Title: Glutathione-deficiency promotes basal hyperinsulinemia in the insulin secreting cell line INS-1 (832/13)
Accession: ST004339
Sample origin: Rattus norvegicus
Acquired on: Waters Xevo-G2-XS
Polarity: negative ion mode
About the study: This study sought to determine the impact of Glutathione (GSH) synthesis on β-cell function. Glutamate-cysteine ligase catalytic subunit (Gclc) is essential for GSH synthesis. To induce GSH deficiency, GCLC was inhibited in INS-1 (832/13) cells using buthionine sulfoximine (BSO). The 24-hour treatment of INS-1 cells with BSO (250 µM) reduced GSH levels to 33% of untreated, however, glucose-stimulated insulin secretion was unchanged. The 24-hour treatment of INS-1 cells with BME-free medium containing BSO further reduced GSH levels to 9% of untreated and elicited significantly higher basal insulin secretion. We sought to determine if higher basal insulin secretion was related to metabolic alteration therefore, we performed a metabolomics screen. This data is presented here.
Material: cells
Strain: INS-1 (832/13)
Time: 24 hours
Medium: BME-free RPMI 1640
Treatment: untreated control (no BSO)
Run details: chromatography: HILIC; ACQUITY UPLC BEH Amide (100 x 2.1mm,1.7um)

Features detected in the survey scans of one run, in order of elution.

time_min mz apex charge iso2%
2.67 252.940 8.0e3 1 43
2.68 192.064 6.4e3 - -
2.68 450.298 9.9e3 - -
2.68 313.239 9.2e3 1 -
2.68 332.057 9.0e3 - -
2.68 276.930 8.8e3 1 -
2.69 531.274 1.9e4 - -
2.69 630.334 7.8e3 1 -
2.69 498.288 4.5e4 1 -
2.69 900.562 1.7e4 - -
2.69 632.343 6.8e3 - -
2.70 398.103 2.0e4 - -
2.70 533.292 1.2e4 - -
2.70 922.550 5.5e3 - -
2.71 276.065 6.8e3 - -
2.72 901.566 7.9e3 1 -
2.72 266.107 5.5e3 - -
2.72 383.292 9.2e3 - -
2.72 898.548 7.6e3 - -
2.72 522.269 5.5e3 - -
2.73 507.328 2.3e4 - -
2.73 584.347 2.0e4 1 44
2.73 608.337 7.7e3 1 26
2.73 380.906 6.9e3 - -
2.73 281.250 5.9e3 - -
2.73 196.028 5.2e3 - -
2.73 603.304 1.4e4 - -
2.74 552.309 5.5e4 1 -
2.74 606.327 1.9e4 1 -
2.74 534.356 1.9e4 1 20
2.75 602.301 5.0e4 - -
2.75 604.311 3.6e4 1 -
2.75 267.067 1.2e4 - -
2.76 342.077 5.3e3 - -
2.76 483.273 6.0e4 1 -
2.76 481.314 2.5e4 - -
2.76 582.323 1.9e4 1 -
2.76 235.074 9.3e3 - -
2.76 658.418 9.1e3 1 -
2.76 898.555 7.9e3 - -
2.76 528.540 6.4e3 - -
2.77 283.263 1.4e4 1 -
2.77 332.059 9.8e3 1 41
2.77 303.232 7.7e3 1 -
2.77 713.561 6.4e3 1 -
2.77 876.561 5.7e3 1 -
2.77 262.088 5.3e3 - -
2.78 508.569 8.7e3 - -
2.78 265.049 6.1e3 - -
2.78 663.568 5.2e3 1 -
2.78 561.334 2.6e4 1 -
2.78 893.555 1.4e4 1 -
2.78 558.565 1.4e4 - -
2.78 251.078 1.3e4 - -
2.78 373.103 8.3e3 1 -
2.78 482.259 7.2e3 - -
2.79 307.111 1.0e4 1 -
2.79 616.278 5.8e3 - -
2.79 614.275 5.6e3 - -
2.79 895.567 1.2e4 - -
2.79 242.962 9.1e3 - -
2.79 506.737 5.9e3 - -
2.79 399.105 5.4e3 - -
2.80 556.556 2.9e4 - -
2.80 506.552 2.5e4 1 -
2.80 685.530 2.2e4 1 -
2.80 687.544 1.9e4 1 -
2.80 281.247 1.9e4 1 -
2.80 737.532 1.7e4 1 35
2.80 735.522 1.4e4 1 -
2.80 576.285 6.0e3 1 -
2.80 935.570 5.8e3 1 -
2.81 868.544 9.9e3 - -
2.81 894.561 7.5e3 - -
2.82 494.325 1.9e4 1 -
2.82 896.570 5.7e3 - -
2.82 544.315 2.1e4 1 -
2.83 907.536 4.0e4 1 -
2.83 869.552 3.4e4 - -
2.83 867.540 1.9e4 - -
2.83 897.561 7.7e3 - -
2.83 835.533 4.8e4 - -
2.83 376.079 3.3e4 1 33
2.83 473.144 7.4e3 1 -
2.83 809.518 5.6e3 - -
2.83 285.123 5.5e3 - -
2.84 911.565 3.1e4 1 19
2.84 542.301 1.2e4 1 -
2.84 870.556 1.5e4 - -
2.84 806.505 7.7e3 - -
2.84 747.498 7.1e3 - -
2.84 285.127 5.4e3 - -
2.85 836.542 4.5e4 1 -
2.85 883.836 4.0e4 - -
2.85 885.850 2.3e4 - -
2.85 843.540 1.1e4 1 -
2.85 909.552 6.8e4 1 -
2.85 480.528 4.9e4 1 -
2.85 530.532 4.5e4 - -
2.85 810.528 2.2e4 1 -
2.85 871.543 1.8e4 1 24
2.85 255.232 1.7e4 - -
2.85 832.512 1.4e4 - -
2.85 492.310 1.3e4 1 -
2.85 808.513 1.2e4 - -
2.85 480.709 1.2e4 1 -
2.85 530.716 9.0e3 - -
2.85 806.497 8.6e3 - -
2.86 884.081 7.9e3 - -
2.86 480.815 6.3e3 - -
2.86 782.498 6.6e3 1 -
2.87 162.271 1.6e4 - -
2.87 235.077 6.1e3 - -
2.87 119.035 6.5e4 1 -
2.87 502.289 4.5e4 1 -
2.87 857.815 1.5e4 - -
2.87 582.236 1.2e4 1 -
2.87 588.260 7.5e3 1 58
2.87 339.198 6.4e3 - -
2.88 855.503 3.2e4 1 -
2.88 157.035 8.1e3 - -
2.88 584.244 6.9e3 1 -
2.89 500.503 1.2e4 - -
2.90 516.288 1.3e4 1 36
2.90 560.237 9.2e3 1 -
2.90 466.295 1.4e4 1 -
2.91 862.557 1.2e4 1 -
2.91 538.264 2.8e4 1 28
2.92 478.515 6.6e3 - -
2.93 200.952 8.2e3 - -
2.93 498.260 7.6e3 1 -
2.93 536.250 1.5e4 1 -
2.93 314.905 5.5e3 - -
2.94 861.548 2.0e4 - -
2.94 464.310 1.9e4 - -
2.94 276.934 1.2e4 - -
2.94 552.308 1.2e4 1 -
2.94 602.301 1.2e4 1 -
2.94 829.488 6.4e3 1 -
2.94 278.934 5.2e3 - -
2.95 502.273 5.5e4 1 26
2.95 302.928 2.9e4 - -
2.95 242.959 1.5e4 - -
2.95 604.311 8.5e3 1 -
2.95 241.964 7.3e3 - -
2.95 234.929 5.5e3 - -
2.95 831.503 1.3e4 - -
2.95 346.934 7.5e3 - -
2.95 306.161 5.4e3 - -
2.96 462.298 1.4e4 1 -
2.96 528.304 7.1e4 1 -
2.96 578.299 6.2e4 1 41
2.96 476.278 4.2e4 1 -
2.96 266.996 8.0e3 1 -
2.96 345.938 5.2e3 - -
2.97 934.581 5.5e3 - -
2.97 307.111 1.2e4 1 -
2.97 298.068 5.3e3 - -
2.98 833.520 4.5e4 - -
2.98 199.953 1.2e4 - -
2.98 398.266 1.1e4 1 -
2.98 255.212 6.0e3 - -
2.98 912.590 5.8e3 1 -
2.99 436.282 2.8e4 1 -
2.99 510.235 8.8e3 1 40
2.99 908.565 9.8e3 - -
3.00 241.964 6.6e3 - -
3.00 356.915 5.4e3 1 -
3.00 544.315 5.2e3 - -
3.01 554.300 4.1e4 1 -
3.01 504.308 4.0e4 1 -
3.01 197.956 2.4e4 - -
3.01 346.069 2.2e4 1 -
3.01 952.593 1.1e4 1 -
3.01 950.578 9.6e3 1 -
3.01 330.919 8.9e3 - -
3.01 805.488 7.3e3 - -
3.02 450.262 2.1e4 1 -
3.02 928.592 2.0e4 1 15
3.02 926.576 1.5e4 1 -
3.02 533.299 1.5e4 1 -
3.03 310.092 1.3e4 - -
3.03 807.503 1.3e4 - -
3.03 348.067 7.7e3 - -
3.03 480.530 6.8e3 - -
3.04 528.286 4.4e4 1 -
3.04 924.563 1.4e4 1 -
3.04 242.962 1.4e4 - -
3.04 900.566 8.0e3 - -
3.06 524.277 3.0e4 1 -
3.06 292.206 5.2e3 - -
3.06 265.049 9.1e3 - -
3.06 526.290 8.4e3 - -
3.07 380.905 1.6e4 - -
3.07 301.931 1.4e4 - -
3.07 406.901 7.7e3 1 -
3.07 500.278 6.4e4 1 -
3.07 303.928 6.2e3 - -
3.08 344.975 6.6e3 - -
3.08 302.955 5.2e4 - -
3.08 95.933 2.8e4 - -
3.08 296.100 1.1e4 - -
3.08 260.919 8.8e3 1 -
3.09 140.984 6.1e4 - -
3.09 140.256 3.0e4 - -
3.09 257.924 1.9e4 - -
3.09 259.921 1.2e4 - -
3.09 304.955 1.0e4 - -
3.09 838.557 9.6e3 1 16
3.09 224.951 6.2e3 - -
3.09 538.262 5.3e3 1 -
3.09 502.270 1.5e4 1 38
3.09 404.941 7.6e3 - -
3.10 812.540 5.9e3 - -
3.11 224.067 7.9e3 - -
3.11 379.908 7.8e3 - -
3.11 282.956 7.2e3 - -
3.11 258.056 7.8e3 - -
3.12 869.553 1.4e4 1 -
3.12 476.275 9.6e3 1 -
3.12 895.571 6.0e3 1 -
3.13 907.539 1.4e4 1 -
3.13 867.540 9.2e3 1 -
3.13 909.550 3.5e4 1 -
3.13 285.127 8.7e3 - -
3.13 373.108 7.0e3 - -
3.14 452.277 3.6e4 1 5
3.14 911.564 1.9e4 1 26
3.14 885.854 1.7e4 - -
3.14 883.837 1.2e4 - -
3.14 843.541 7.3e3 1 -
3.14 943.500 7.1e3 1 48
3.14 979.467 5.9e3 - -
3.14 453.277 8.1e3 1 -
3.15 881.521 6.7e4 1 -
3.15 871.536 1.1e4 1 28
3.15 235.074 9.4e3 1 -
3.15 302.928 3.0e4 - -
3.15 192.066 6.3e3 - -
3.16 855.504 1.5e4 1 -
3.16 450.261 7.6e3 1 -
3.16 857.817 5.6e3 - -
3.16 345.086 7.5e3 - -
3.16 262.088 7.2e3 - -
3.16 336.898 6.8e3 - -
3.17 288.101 1.2e4 - -
3.17 189.033 6.8e3 - -
3.18 861.548 1.9e4 - -
3.18 385.049 1.3e4 1 18
3.19 831.506 8.1e3 - -
3.19 833.521 3.9e4 - -
3.19 398.265 1.2e4 1 -
3.19 327.264 8.6e3 1 -
3.19 299.071 8.1e3 - -
3.19 402.043 5.4e3 - -
3.20 237.090 1.8e4 1 -
3.20 805.490 5.5e3 - -
3.21 300.067 2.5e4 - -
3.21 255.212 2.9e4 - -
3.21 254.209 1.7e4 - -
3.21 261.054 1.5e4 - -
3.21 227.069 6.2e3 1 -
3.21 243.169 5.7e3 - -
3.22 807.504 1.4e4 - -
3.22 227.066 6.4e3 1 -
3.22 277.186 1.6e4 - -
3.22 276.184 1.0e4 - -
3.23 276.181 9.4e3 - -
3.23 366.066 6.5e3 - -
3.24 265.049 1.8e4 - -
3.24 232.925 1.0e4 - -
3.26 473.145 1.6e4 1 -
3.26 266.034 1.0e4 - -
3.26 248.024 5.5e3 - -
3.27 232.922 1.1e4 - -
3.27 156.041 7.6e3 - -
3.28 272.163 6.5e3 - -
3.29 188.083 1.3e4 - -
3.29 387.166 1.0e4 - -
3.29 668.440 9.5e3 1 12
3.29 231.076 7.7e3 1 -
3.30 308.140 2.7e4 1 -
3.30 388.104 1.2e4 1 32
3.31 411.105 5.1e3 - -
3.31 388.108 9.6e3 1 -
3.32 129.892 8.8e3 - -
3.32 311.168 6.3e3 - -
3.33 674.388 9.9e3 1 13
3.34 514.284 7.3e4 1 8
3.35 485.091 1.1e4 1 14
3.36 134.883 5.8e3 - -
3.36 448.520 3.6e4 1 -
3.36 277.107 1.3e4 - -
3.36 553.122 8.7e3 1 34
3.36 448.694 8.2e3 1 -
3.36 314.101 8.1e3 1 -
3.37 181.050 5.6e3 - -
3.37 268.075 1.2e4 1 -
3.37 217.061 5.5e3 - -
3.38 238.186 2.0e4 - -
3.38 275.090 7.0e3 - -
3.38 745.361 6.3e3 1 -
3.38 641.210 5.4e3 1 23
3.38 229.156 8.2e3 - -
3.38 293.150 8.1e3 1 -
3.38 254.068 8.1e3 - -
3.39 218.094 1.7e4 - -
3.39 276.103 7.7e3 - -
3.39 174.102 5.6e3 - -
3.39 258.099 5.3e3 - -
3.39 218.091 1.5e4 - -
3.39 358.197 7.3e3 - -
3.40 308.201 2.4e4 - -
3.40 260.069 2.2e4 - -
3.40 235.143 2.1e4 1 -
3.40 307.197 1.8e4 - -
3.40 189.052 1.1e4 - -
3.40 453.188 7.3e3 1 -
3.40 306.193 5.7e3 - -
3.40 359.171 8.0e3 - -
3.40 699.215 6.3e3 - -
3.41 350.185 1.3e4 - -
3.41 257.145 1.1e4 - -
3.41 270.218 9.1e3 - -
3.41 313.235 7.6e3 - -
3.41 178.017 5.7e3 - -
3.41 384.132 5.3e3 - -
3.41 416.191 5.3e3 - -
3.41 287.143 6.2e4 - -
3.41 124.989 4.8e4 - -
3.41 224.168 3.1e4 - -
3.41 297.076 3.0e4 - -
3.41 168.013 2.2e4 - -
3.41 106.979 1.8e4 - -
3.41 488.090 1.5e4 1 -
3.41 158.027 1.5e4 - -
3.41 258.056 1.4e4 - -
3.41 79.956 1.2e4 - -
3.41 227.066 1.1e4 - -
3.41 286.141 1.0e4 - -
3.41 278.162 9.9e3 - -
3.41 456.210 7.5e3 - -
3.41 124.006 7.2e3 - -
3.41 176.039 7.0e3 - -
3.41 220.028 5.7e3 - -
3.41 169.017 5.2e3 - -
3.42 225.172 7.3e4 - -
3.42 309.100 5.3e4 1 11
3.42 224.064 2.9e4 - -
3.42 284.042 2.2e4 - -
3.42 300.039 1.9e4 - -
3.42 226.039 1.5e4 - -
3.42 337.058 1.3e4 - -
3.42 180.032 1.2e4 - -
3.42 243.134 9.8e3 - -
3.42 252.088 9.4e3 - -
3.42 343.212 7.1e3 - -
3.42 339.055 5.2e3 - -
3.42 329.092 7.0e4 1 6
3.42 210.018 4.2e4 - -
3.42 137.986 1.1e4 - -
3.42 154.946 1.0e4 - -
3.42 221.128 1.0e4 - -
3.42 223.167 6.0e3 - -
3.43 197.957 2.6e4 - -
3.43 222.990 2.0e4 - -
3.43 302.927 1.5e4 1 -
3.43 293.180 1.4e4 - -
3.43 199.953 1.2e4 - -
3.43 292.178 8.4e3 - -
3.43 252.940 7.3e3 1 43
3.43 301.932 7.1e3 - -
3.43 597.303 6.0e3 - -
3.43 307.065 5.7e3 - -
3.43 257.924 3.8e4 - -
3.43 276.930 3.1e4 - -
3.43 259.921 2.5e4 - -
3.43 300.968 1.8e4 - -
3.43 260.919 1.6e4 - -
3.43 380.906 1.6e4 - -
3.43 194.046 1.2e4 - -
3.43 172.956 1.1e4 - -
3.43 540.177 7.2e3 - -
3.43 282.956 6.6e3 - -
3.43 329.922 5.4e3 - -
3.44 312.907 2.9e4 1 43
3.44 330.917 2.3e4 1 46
3.44 214.913 1.6e4 1 13
3.44 469.140 1.2e4 1 41
3.44 400.102 8.2e3 1 -
3.44 404.941 8.1e3 - -
3.44 379.909 8.0e3 - -
3.44 442.140 7.9e3 1 43
3.44 311.911 7.0e3 - -
3.44 360.933 5.1e3 - -
3.45 371.104 2.8e4 1 37
3.45 232.925 2.2e4 - -
3.45 253.067 8.1e3 - -
3.45 277.090 6.2e3 - -
3.45 407.279 6.7e4 1 4
